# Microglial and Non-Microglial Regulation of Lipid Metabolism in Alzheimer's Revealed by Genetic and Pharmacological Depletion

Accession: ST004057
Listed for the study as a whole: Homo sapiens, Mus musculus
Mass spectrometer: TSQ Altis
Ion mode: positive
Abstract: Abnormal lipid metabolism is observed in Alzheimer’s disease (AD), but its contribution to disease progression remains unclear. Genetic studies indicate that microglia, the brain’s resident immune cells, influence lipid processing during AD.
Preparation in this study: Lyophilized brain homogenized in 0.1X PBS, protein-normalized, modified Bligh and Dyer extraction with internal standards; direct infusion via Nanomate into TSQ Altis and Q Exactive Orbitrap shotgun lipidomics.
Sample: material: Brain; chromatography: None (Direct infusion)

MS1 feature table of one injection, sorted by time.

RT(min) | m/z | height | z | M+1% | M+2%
5.40 | 698.7 | 5.0e5 | - | - | -
5.40 | 677.4 | 4.7e5 | - | - | -
5.40 | 941.4 | 4.7e5 | - | - | -
5.40 | 710.9 | 4.6e5 | - | - | -
5.40 | 919.3 | 4.5e5 | - | - | -
5.40 | 672.4 | 4.4e5 | - | - | -
5.40 | 948.2 | 4.0e5 | - | - | -
5.40 | 925.6 | 4.0e5 | - | - | -
5.40 | 689.9 | 3.9e5 | - | - | -
5.42 | 647.5 | 8.5e5 | - | - | -
5.42 | 709.4 | 5.8e5 | - | - | -
5.42 | 651.6 | 5.3e5 | - | - | -
5.42 | 943.6 | 4.9e5 | - | - | -
5.42 | 861.2 | 4.2e5 | - | - | -
5.42 | 877.7 | 4.1e5 | - | - | -
5.42 | 874.2 | 4.0e5 | - | - | -
5.43 | 993.8 | 4.6e5 | - | - | -
5.43 | 995.2 | 4.5e5 | - | - | -
5.43 | 673.7 | 4.0e5 | - | - | -
5.44 | 914.6 | 5.0e5 | - | - | -
5.44 | 930.0 | 4.9e5 | - | - | -
5.44 | 936.7 | 4.7e5 | - | - | -
5.44 | 937.3 | 4.6e5 | - | - | -
5.44 | 745.9 | 4.5e5 | - | - | -
5.44 | 618.4 | 4.5e5 | - | - | -
5.44 | 949.7 | 4.4e5 | - | - | -
5.44 | 958.2 | 4.0e5 | - | - | -
5.46 | 645.4 | 5.5e5 | - | - | -
5.46 | 878.6 | 5.1e5 | - | - | -
5.46 | 656.9 | 4.7e5 | - | - | -
5.46 | 991.4 | 4.0e5 | - | - | -
5.46 | 826.3 | 4.0e5 | - | - | -
5.46 | 678.9 | 3.9e5 | - | - | -
5.46 | 702.8 | 3.8e5 | - | - | -
5.47 | 684.5 | 4.8e5 | - | - | -
5.47 | 646.6 | 4.8e5 | - | - | -
5.47 | 988.2 | 4.5e5 | - | - | -
5.47 | 933.5 | 4.1e5 | - | - | -
5.48 | 667.3 | 9.5e5 | - | - | -
5.48 | 995.9 | 6.9e5 | 1 | 71 | -
